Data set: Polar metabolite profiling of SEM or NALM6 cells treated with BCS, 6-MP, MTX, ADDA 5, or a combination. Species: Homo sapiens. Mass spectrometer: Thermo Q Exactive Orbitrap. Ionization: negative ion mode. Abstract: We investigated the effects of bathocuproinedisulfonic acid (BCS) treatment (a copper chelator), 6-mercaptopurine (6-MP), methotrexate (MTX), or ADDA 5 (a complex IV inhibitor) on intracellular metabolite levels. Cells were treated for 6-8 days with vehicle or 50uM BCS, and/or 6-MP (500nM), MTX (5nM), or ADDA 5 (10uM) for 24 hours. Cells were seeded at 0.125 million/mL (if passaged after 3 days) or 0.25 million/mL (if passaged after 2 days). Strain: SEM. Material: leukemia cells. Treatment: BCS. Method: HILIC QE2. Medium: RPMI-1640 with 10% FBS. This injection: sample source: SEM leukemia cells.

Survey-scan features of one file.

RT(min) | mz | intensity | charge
14.78 | 183.114 | 1.1e6 | -
14.81 | 178.061 | 3.8e5 | -
14.81 | 205.095 | 1.3e5 | -
14.83 | 116.930 | 9.4e5 | -
14.91 | 519.050 | 3.4e5 | 1
14.99 | 228.932 | 5.4e5 | -
14.99 | 188.940 | 2.5e5 | -
14.99 | 334.897 | 2.2e5 | -
14.99 | 294.904 | 2.2e5 | -
14.99 | 268.925 | 1.4e5 | -
15.06 | 254.982 | 2.7e5 | -
15.11 | 194.907 | 5.1e5 | -
15.22 | 214.000 | 1.0e6 | -
15.40 | 170.011 | 5.3e5 | -
15.50 | 381.970 | 1.7e5 | -
15.50 | 141.021 | 1.5e5 | -
15.53 | 254.982 | 1.4e5 | -
15.68 | 390.032 | 1.4e5 | -
15.76 | 128.037 | 4.8e5 | -
15.81 | 155.002 | 1.3e5 | -
15.84 | 378.988 | 7.8e5 | 1
15.84 | 413.959 | 2.3e5 | -
15.86 | 101.025 | 3.3e5 | -
15.86 | 366.971 | 2.5e5 | 1
15.86 | 322.981 | 2.3e5 | 1
15.86 | 168.985 | 1.8e5 | -
15.86 | 212.974 | 1.4e5 | -
15.88 | 432.942 | 2.4e5 | -
15.89 | 167.977 | 1.3e5 | -
15.89 | 426.955 | 1.2e5 | -
15.89 | 454.924 | 1.2e5 | 1
16.02 | 96.960 | 4.6e5 | -
16.17 | 141.003 | 2.0e5 | -
16.20 | 335.008 | 2.2e5 | 1
16.25 | 444.948 | 1.5e5 | 1
16.43 | 127.005 | 3.0e5 | -
16.46 | 779.962 | 1.3e5 | 1
16.51 | 111.010 | 4.2e5 | -
16.51 | 166.056 | 1.8e5 | -
16.59 | 363.978 | 7.3e5 | -
